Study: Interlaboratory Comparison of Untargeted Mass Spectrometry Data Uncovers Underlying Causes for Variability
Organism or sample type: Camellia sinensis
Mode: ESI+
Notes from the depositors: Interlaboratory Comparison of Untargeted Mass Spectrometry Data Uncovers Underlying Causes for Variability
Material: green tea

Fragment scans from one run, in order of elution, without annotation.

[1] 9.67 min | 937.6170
strong (>30%): 937.5847
weak (<5%): 937.6827

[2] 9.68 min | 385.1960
strong (>30%): 149.0229 324.3344 366.3391
medium (5-30%): 71.0854 107.9706 109.1034 111.0441 164.9318 247.2311 281.0451 297.2629 343.1228 343.1395 367.3368 369.3161

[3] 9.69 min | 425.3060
strong (>30%): 385.1790
medium (5-30%): 315.1181 365.1921 386.1815 387.1783

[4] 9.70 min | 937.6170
strong (>30%): 937.5846
weak (<5%): 937.6855

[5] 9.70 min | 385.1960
strong (>30%): 149.0252 164.9310 167.0367 324.3246
medium (5-30%): 100.1135 105.0701 109.1028 147.0679 149.0439 254.2494 266.8791 324.3397 325.3317 343.1362 344.1404 349.2820 366.3366 367.3388

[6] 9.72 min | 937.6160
strong (>30%): 937.5847
weak (<5%): 937.4815

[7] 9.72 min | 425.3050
strong (>30%): 385.1792
medium (5-30%): 315.1215 365.1928 386.1818 387.1808

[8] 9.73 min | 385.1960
strong (>30%): 149.0212 149.1266 164.9313 287.8323 324.3248 343.1355 344.1419
medium (5-30%): 105.0726 111.1144 123.1104 184.0601 281.0482 297.2732 325.3243 325.3389 367.2287 367.3294 369.3980

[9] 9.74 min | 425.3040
strong (>30%): 385.1786
medium (5-30%): 365.1927 386.1822 387.1769
weak (<5%): 301.1404 343.1291 366.1992

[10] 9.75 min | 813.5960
strong (>30%): 535.2681 536.2714
medium (5-30%): 184.0737 534.2607

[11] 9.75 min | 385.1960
strong (>30%): 105.0691 125.0997 142.9544 149.0218 164.9334 266.8767 319.6984 324.3260 343.1296 344.1376 345.2426 366.3379 367.3368

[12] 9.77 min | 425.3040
strong (>30%): 385.1785
medium (5-30%): 343.1309 365.1959 386.1812 387.1761

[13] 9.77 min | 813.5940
strong (>30%): 535.2700 536.2717
medium (5-30%): 184.0737 534.2617 537.2788

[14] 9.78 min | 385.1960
strong (>30%): 164.9319 281.0491 324.3311 343.1320
medium (5-30%): 105.0704 142.9527 147.0672 149.0247 149.0331 247.2330 277.1064 284.8905 296.3288 343.2654 344.1321 345.1434 345.2370 350.3139

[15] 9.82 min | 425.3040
strong (>30%): 385.1782
medium (5-30%): 365.1920 383.2359 384.2400 385.2344 386.1807
weak (<5%): 301.1417

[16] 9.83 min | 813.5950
strong (>30%): 535.2700 536.2749
medium (5-30%): 184.0718 399.2176 534.2605

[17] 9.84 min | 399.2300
strong (>30%): 156.1390 199.0716 243.0721 283.2619 357.1488
medium (5-30%): 57.0694 100.0758 244.0767 296.2913 299.1594 300.1440 311.2949 358.1543

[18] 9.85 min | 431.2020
strong (>30%): 156.1401 210.0932 243.0728 244.0794 367.2386
medium (5-30%): 85.1006 149.0248 245.0689 311.2974 332.1165 355.2791

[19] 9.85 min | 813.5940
strong (>30%): 535.2706 536.2747
medium (5-30%): 184.0723 399.2095 534.2629

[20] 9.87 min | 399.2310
strong (>30%): 156.1389 199.0733 243.0734 283.2625 296.2972 299.1606 311.2948 357.1474 358.1523
medium (5-30%): 57.0679 83.0870 100.0739 101.0961 185.0807 297.3006 300.1374 315.1601

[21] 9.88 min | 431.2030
strong (>30%): 57.0694 71.0850 85.1019 149.0251 156.1395 210.0927 243.0726 244.0800 284.8886 311.2934 321.1445 355.2834 367.2383 368.2413 393.2967
medium (5-30%): 107.9652 133.0835 312.3013 332.1142 355.2683 415.0388

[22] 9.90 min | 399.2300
strong (>30%): 101.0963 156.1398 185.0813 199.0718 283.2633 299.1607 311.2939 357.1477 358.1512
medium (5-30%): 57.0692 83.0871 139.0036 157.0156 164.9303 243.0723 244.0789 284.2662 296.2944 312.2964 359.1445 359.2156 361.3414

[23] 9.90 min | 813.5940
strong (>30%): 535.2699 536.2725
medium (5-30%): 184.0733 534.2629

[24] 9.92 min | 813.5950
strong (>30%): 535.2701 536.2709
medium (5-30%): 184.0736 534.2639

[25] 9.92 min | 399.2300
strong (>30%): 156.1394 199.0735 283.2637 296.2928 299.1589 311.2939 357.1488 358.1516
medium (5-30%): 57.0705 83.0857 101.0962 129.0168 143.0062 171.1406 185.0810 243.0714 284.2665 359.1489 359.2129 366.4142

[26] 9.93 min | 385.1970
strong (>30%): 107.9677 120.8710 147.0639 164.9309 281.0506 301.2068 324.3268 343.1299 367.3401
medium (5-30%): 149.0264 180.9094 231.1686 325.3319 344.1297 368.3354

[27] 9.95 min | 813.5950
strong (>30%): 535.2698 536.2717
medium (5-30%): 184.0734 534.2628

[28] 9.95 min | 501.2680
strong (>30%): 142.9477 385.1789 463.1862
medium (5-30%): 153.1276 164.9304 281.0513 343.1341 357.1475 381.2917 459.3318 461.1951 461.3086 461.3466 461.3732 461.3972 463.2818 463.3364 463.3825 469.3445 487.1303

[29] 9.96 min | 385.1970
strong (>30%): 164.9295 324.3275 325.3326 343.1318 344.1398 367.3500
medium (5-30%): 107.9696 111.0454 147.0677 269.2436 281.0499 297.2743 301.2071 367.3319 368.3397

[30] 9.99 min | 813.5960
strong (>30%): 535.2704 536.2730
medium (5-30%): 184.0750 534.2625 537.2734 654.6022

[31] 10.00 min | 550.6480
strong (>30%): 89.0613 313.1794 371.1607 385.1800 386.1819 511.4887
medium (5-30%): 511.4015

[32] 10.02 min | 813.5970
strong (>30%): 535.2699 536.2733
medium (5-30%): 184.0722 534.2612 537.2806 654.6006

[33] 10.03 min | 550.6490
strong (>30%): 313.1844 385.1744 509.3149
medium (5-30%): 371.1561

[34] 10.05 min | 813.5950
strong (>30%): 535.2703 536.2740
medium (5-30%): 184.0727 534.2584 537.2723 654.5953

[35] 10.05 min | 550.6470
strong (>30%): 313.1774 371.1646 385.1773 509.3139

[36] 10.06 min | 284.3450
strong (>30%): 240.2305

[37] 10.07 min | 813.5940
strong (>30%): 535.2706 536.2715
medium (5-30%): 534.2616 654.6029

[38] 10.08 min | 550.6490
strong (>30%): 313.1819 371.1660 385.1805
medium (5-30%): 535.4536

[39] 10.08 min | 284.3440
strong (>30%): 88.0759 102.0917 164.9301 240.2355 242.2484

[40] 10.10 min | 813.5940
strong (>30%): 535.2701 536.2724
medium (5-30%): 534.2649 634.5713 652.5793 654.5995

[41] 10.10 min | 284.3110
strong (>30%): 88.0762 102.0918 116.1085

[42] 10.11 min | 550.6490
strong (>30%): 313.1797 371.1616 385.1783
medium (5-30%): 343.1298

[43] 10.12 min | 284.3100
strong (>30%): 88.0760 102.0915

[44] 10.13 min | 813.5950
strong (>30%): 535.2697 536.2761
medium (5-30%): 184.0722 534.2608 537.2744 652.5879 653.5903 654.6014

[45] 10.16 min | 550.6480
strong (>30%): 313.1831 371.1619 385.1801
medium (5-30%): 133.0872 465.3202 511.3986

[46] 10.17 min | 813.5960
strong (>30%): 535.2712
medium (5-30%): 534.2592 536.2723 634.5815 652.5831

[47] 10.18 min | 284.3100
strong (>30%): 88.0758 102.0922

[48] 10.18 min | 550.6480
strong (>30%): 313.1805 371.1670 385.1785

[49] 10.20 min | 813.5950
strong (>30%): 535.2705 536.2734
medium (5-30%): 534.2661 537.2776 634.5754 652.5924

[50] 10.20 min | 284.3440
strong (>30%): 88.0777 240.2309

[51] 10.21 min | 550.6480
strong (>30%): 313.1803 385.1800 386.1778
medium (5-30%): 357.1469 371.1641 535.4536

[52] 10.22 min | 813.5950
strong (>30%): 535.2687 536.2743
medium (5-30%): 534.2601 634.5728

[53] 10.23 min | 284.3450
strong (>30%): 240.2338

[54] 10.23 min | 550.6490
strong (>30%): 184.1474 313.1795 385.1779
medium (5-30%): 371.1623

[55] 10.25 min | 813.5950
strong (>30%): 535.2697 536.2721
medium (5-30%): 534.2610 537.2733

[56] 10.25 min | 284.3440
strong (>30%): 88.0786 240.2358 268.9772

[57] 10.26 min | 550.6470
strong (>30%): 89.0591 133.0857 313.1833 371.1675 385.1785

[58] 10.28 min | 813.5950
strong (>30%): 535.2693 536.2732
medium (5-30%): 534.2604 537.2723

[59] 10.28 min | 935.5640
strong (>30%): 839.5533 853.4604 880.7393

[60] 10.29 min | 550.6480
strong (>30%): 133.0852 313.1819 343.1308 385.1800
medium (5-30%): 371.1617

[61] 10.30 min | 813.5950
strong (>30%): 535.2695 536.2721
medium (5-30%): 534.2617 537.2759

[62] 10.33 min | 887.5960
strong (>30%): 591.2635 592.2646 607.2492 608.2565 609.2580 609.2839 610.2715 869.5541 870.5663

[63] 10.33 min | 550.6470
strong (>30%): 313.1803 385.1786
medium (5-30%): 371.1646
